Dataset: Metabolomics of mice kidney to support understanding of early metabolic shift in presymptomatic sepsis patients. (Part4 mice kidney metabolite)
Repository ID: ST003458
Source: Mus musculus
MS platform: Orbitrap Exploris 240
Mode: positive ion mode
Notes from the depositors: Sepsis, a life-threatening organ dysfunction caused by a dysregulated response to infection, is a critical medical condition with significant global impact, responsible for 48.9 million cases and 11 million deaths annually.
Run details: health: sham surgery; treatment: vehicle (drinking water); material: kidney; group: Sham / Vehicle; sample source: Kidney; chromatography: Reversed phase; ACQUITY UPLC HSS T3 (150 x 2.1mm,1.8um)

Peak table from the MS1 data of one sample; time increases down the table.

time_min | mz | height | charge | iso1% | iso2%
6.60 | 422.761 | 8.1e5 | - | - | -
6.60 | 324.190 | 7.3e5 | - | - | -
6.60 | 686.346 | 4.6e5 | 3 | 101 | -
6.60 | 171.113 | 4.1e5 | - | - | -
6.60 | 415.219 | 4.0e5 | - | - | -
6.60 | 759.409 | 3.9e5 | - | - | -
6.62 | 939.472 | 2.4e6 | - | - | -
6.62 | 939.806 | 1.9e6 | - | - | -
6.62 | 680.412 | 1.9e6 | - | - | -
6.62 | 704.858 | 1.7e6 | 2 | 50 | -
6.62 | 574.319 | 1.7e6 | 2 | 72 | -
6.62 | 453.943 | 1.7e6 | - | - | -
6.62 | 336.192 | 1.5e6 | - | - | -
6.62 | 712.870 | 1.4e6 | 2 | 99 | -
6.62 | 256.166 | 1.3e6 | - | - | -
6.62 | 940.142 | 1.3e6 | - | - | -
6.62 | 433.748 | 1.2e6 | - | - | -
6.62 | 637.679 | 1.1e6 | 3 | 66 | -
6.62 | 704.606 | 1.1e6 | 2 | 129 | -
6.62 | 727.885 | 9.6e5 | - | - | -
6.62 | 856.428 | 8.2e5 | - | - | -
6.62 | 915.460 | 7.7e5 | 3 | 127 | -
6.62 | 288.192 | 7.5e5 | - | - | -
6.62 | 687.348 | 7.1e5 | - | - | -
6.62 | 690.602 | 6.0e5 | - | - | -
6.62 | 395.263 | 6.0e5 | - | - | -
6.62 | 856.762 | 5.9e5 | - | - | -
6.62 | 447.245 | 5.6e5 | - | - | -
6.62 | 497.480 | 5.4e5 | - | - | -
6.62 | 772.420 | 5.4e5 | 3 | 149 | -
6.62 | 772.586 | 5.0e5 | 2 | 152 | -
6.62 | 213.160 | 4.3e5 | - | - | -
6.62 | 781.408 | 3.9e5 | - | - | -
6.62 | 310.174 | 3.5e5 | - | - | -
6.63 | 518.801 | 2.3e6 | 2 | 57 | -
6.63 | 794.922 | 2.2e6 | 2 | 85 | -
6.63 | 727.331 | 1.1e6 | 2 | 72 | -
6.63 | 561.300 | 1.0e6 | - | - | -
6.63 | 652.115 | 8.9e5 | - | - | -
6.63 | 413.756 | 8.6e5 | - | - | -
6.63 | 743.854 | 7.3e5 | - | - | -
6.63 | 690.852 | 6.4e5 | - | - | -
6.63 | 255.132 | 6.2e5 | - | - | -
6.63 | 521.748 | 5.6e5 | - | - | -
6.63 | 587.005 | 5.4e5 | - | - | -
6.63 | 748.399 | 5.1e5 | - | - | -
6.63 | 579.817 | 4.5e5 | - | - | -
6.63 | 632.348 | 4.2e5 | - | - | -
6.63 | 871.412 | 3.0e5 | - | - | -
6.64 | 373.245 | 2.4e6 | - | - | -
6.64 | 76.039 | 2.4e6 | - | - | -
6.64 | 641.082 | 2.1e6 | - | - | -
6.64 | 568.346 | 1.9e6 | 2 | 55 | -
6.64 | 216.063 | 1.6e6 | - | - | -
6.64 | 623.592 | 1.1e6 | 2 | 69 | -
6.64 | 623.842 | 1.1e6 | 2 | 43 | -
6.64 | 951.413 | 8.2e5 | - | - | -
6.64 | 861.100 | 8.1e5 | - | - | -
6.64 | 514.982 | 7.2e5 | - | - | -
6.64 | 553.994 | 6.7e5 | - | - | -
6.64 | 395.227 | 6.5e5 | - | - | -
6.64 | 761.446 | 6.1e5 | 3 | 129 | -
6.64 | 746.134 | 5.8e5 | 3 | 144 | -
6.64 | 845.439 | 5.5e5 | - | - | -
6.64 | 830.426 | 5.3e5 | - | - | -
6.64 | 829.758 | 5.2e5 | - | - | -
6.64 | 751.379 | 4.6e5 | - | - | -
6.64 | 918.967 | 3.9e5 | - | - | -
6.64 | 831.458 | 3.4e5 | - | - | -
6.65 | 634.611 | 2.9e6 | 3 | 99 | -
6.65 | 346.180 | 2.0e6 | - | - | -
6.65 | 399.128 | 2.0e6 | - | - | -
6.65 | 860.399 | 1.2e6 | - | - | -
6.65 | 651.708 | 1.2e6 | 3 | 101 | -
6.65 | 607.847 | 1.1e6 | - | - | -
6.65 | 359.229 | 6.7e5 | - | - | -
6.65 | 358.209 | 6.4e5 | - | - | -
6.65 | 829.408 | 6.2e5 | - | - | -
6.65 | 553.609 | 5.5e5 | - | - | -
6.65 | 944.476 | 3.5e5 | - | - | -
6.65 | 687.884 | 3.4e5 | - | - | -
6.65 | 499.275 | 2.8e5 | - | - | -
6.66 | 476.307 | 2.9e6 | - | - | -
6.66 | 516.340 | 2.4e6 | - | - | -
6.66 | 328.223 | 2.0e6 | - | - | -
6.66 | 662.347 | 1.8e6 | 3 | 116 | -
6.66 | 318.202 | 1.6e6 | - | - | -
6.66 | 754.918 | 1.4e6 | 2 | 71 | -
6.66 | 281.099 | 1.4e6 | - | - | -
6.66 | 596.328 | 1.2e6 | 2 | 56 | -
6.66 | 666.394 | 1.1e6 | - | - | -
6.66 | 887.855 | 9.9e5 | 3 | 91 | -
6.66 | 666.142 | 8.9e5 | - | - | -
6.66 | 490.288 | 4.7e5 | - | - | -
6.66 | 403.255 | 3.9e5 | - | - | -
6.66 | 267.180 | 3.1e5 | - | - | -
6.66 | 350.206 | 3.0e5 | - | - | -
6.67 | 382.245 | 2.6e6 | - | - | -
6.67 | 906.974 | 2.1e6 | 2 | 101 | -
6.67 | 853.478 | 1.9e6 | 2 | 117 | -
6.67 | 612.313 | 1.4e6 | 3 | 123 | -
6.67 | 493.786 | 1.1e6 | 2 | 37 | -
6.67 | 375.203 | 1.1e6 | - | - | -
6.67 | 622.958 | 9.7e5 | - | - | -
6.67 | 203.139 | 8.5e5 | - | - | -
6.67 | 435.272 | 7.1e5 | - | - | -
6.67 | 227.175 | 6.8e5 | - | - | -
6.67 | 918.468 | 5.1e5 | - | - | -
6.67 | 720.152 | 3.0e5 | - | - | -
6.68 | 825.954 | 2.6e6 | 2 | 87 | -
6.68 | 524.783 | 2.5e6 | 2 | 65 | -
6.68 | 240.096 | 1.6e6 | - | - | -
6.68 | 534.309 | 1.5e6 | 2 | 46 | -
6.68 | 813.930 | 1.4e6 | 2 | 67 | -
6.68 | 669.350 | 1.2e6 | - | - | -
6.68 | 814.182 | 8.8e5 | - | - | -
6.68 | 689.357 | 8.7e5 | - | - | -
6.68 | 754.405 | 8.3e5 | - | - | -
6.68 | 640.797 | 7.6e5 | - | - | -
6.68 | 585.310 | 4.6e5 | - | - | -
6.68 | 590.969 | 4.4e5 | - | - | -
6.68 | 346.197 | 4.3e5 | - | - | -
6.68 | 699.349 | 4.2e5 | - | - | -
6.68 | 786.156 | 3.6e5 | - | - | -
6.69 | 219.113 | 1.7e6 | - | - | -
6.69 | 202.086 | 1.7e6 | - | - | -
6.69 | 609.657 | 1.7e6 | 3 | 93 | -
6.69 | 711.926 | 1.3e6 | - | - | -
6.69 | 630.360 | 1.3e6 | 2 | 76 | -
6.69 | 172.097 | 1.3e6 | - | - | -
6.69 | 360.213 | 1.3e6 | - | - | -
6.69 | 239.137 | 7.6e5 | - | - | -
6.69 | 601.356 | 6.9e5 | - | - | -
6.69 | 789.066 | 4.6e5 | - | - | -
6.69 | 199.180 | 3.6e5 | - | - | -
6.70 | 643.733 | 2.8e6 | - | - | -
6.70 | 588.054 | 2.7e6 | 2 | 67 | -
6.70 | 794.382 | 2.4e6 | 3 | 122 | -
6.70 | 221.111 | 2.3e6 | - | - | -
6.70 | 375.130 | 2.1e6 | - | - | -
6.70 | 503.790 | 1.9e6 | - | - | -
6.70 | 643.532 | 1.9e6 | - | - | -
6.70 | 263.139 | 1.8e6 | - | - | -
6.70 | 243.170 | 1.8e6 | - | - | -
6.70 | 267.134 | 1.7e6 | - | - | -
6.70 | 644.133 | 1.6e6 | - | - | -
6.70 | 599.653 | 1.5e6 | 3 | 85 | -
6.70 | 594.312 | 1.5e6 | 2 | 42 | -
6.70 | 503.540 | 1.5e6 | 2 | 80 | -
6.70 | 146.117 | 1.3e6 | - | - | -
6.70 | 588.807 | 1.1e6 | - | - | -
6.70 | 595.325 | 1.1e6 | - | - | -
6.70 | 506.040 | 1.0e6 | - | - | -
6.70 | 801.710 | 9.1e5 | 3 | 82 | -
6.70 | 397.112 | 8.4e5 | - | - | -
6.70 | 466.449 | 8.2e5 | - | - | -
6.70 | 794.048 | 7.3e5 | - | - | -
6.70 | 601.534 | 7.1e5 | 2 | 81 | -
6.70 | 86.380 | 6.9e5 | - | - | -
6.70 | 595.789 | 6.5e5 | - | - | -
6.70 | 644.333 | 6.3e5 | - | - | -
6.70 | 601.785 | 6.1e5 | - | - | -
6.70 | 760.398 | 5.3e5 | - | - | -
6.70 | 817.894 | 4.6e5 | - | - | -
6.70 | 709.397 | 4.5e5 | 2 | 79 | -
6.70 | 776.650 | 4.5e5 | - | - | -
6.70 | 799.056 | 3.8e5 | - | - | -
6.70 | 549.308 | 2.7e5 | - | - | -
6.70 | 771.405 | 2.6e5 | - | - | -
6.70 | 171.138 | 2.5e5 | - | - | -
6.71 | 354.200 | 2.1e6 | - | - | -
6.71 | 732.183 | 2.1e6 | - | - | -
6.71 | 336.138 | 1.6e6 | - | - | -
6.71 | 732.434 | 1.5e6 | - | - | -
6.71 | 927.556 | 1.4e6 | 3 | 120 | -
6.71 | 506.291 | 1.0e6 | - | - | -
6.71 | 731.933 | 9.7e5 | - | - | -
6.71 | 505.790 | 9.5e5 | - | - | -
6.71 | 412.210 | 8.2e5 | - | - | -
6.71 | 393.757 | 7.6e5 | - | - | -
6.71 | 671.158 | 7.1e5 | - | - | -
6.71 | 556.936 | 7.1e5 | - | - | -
6.71 | 732.684 | 6.6e5 | - | - | -
6.71 | 201.123 | 5.4e5 | - | - | -
6.71 | 639.347 | 4.8e5 | - | - | -
6.71 | 788.409 | 4.6e5 | - | - | -
6.71 | 785.404 | 3.4e5 | - | - | -
6.71 | 185.117 | 3.0e5 | - | - | -
6.71 | 599.794 | 2.9e5 | - | - | -
6.72 | 275.160 | 2.3e6 | - | - | -
6.72 | 520.333 | 2.0e6 | - | - | -
6.72 | 591.809 | 1.7e6 | 2 | 52 | -
6.72 | 735.687 | 9.6e5 | - | - | -
6.72 | 557.137 | 9.5e5 | - | - | -
6.72 | 703.050 | 7.0e5 | - | - | -
6.72 | 269.147 | 7.0e5 | - | - | -
6.72 | 559.344 | 6.8e5 | - | - | -
6.72 | 275.113 | 6.0e5 | - | - | -
6.72 | 309.181 | 5.9e5 | - | - | -
6.72 | 723.805 | 5.1e5 | - | - | -
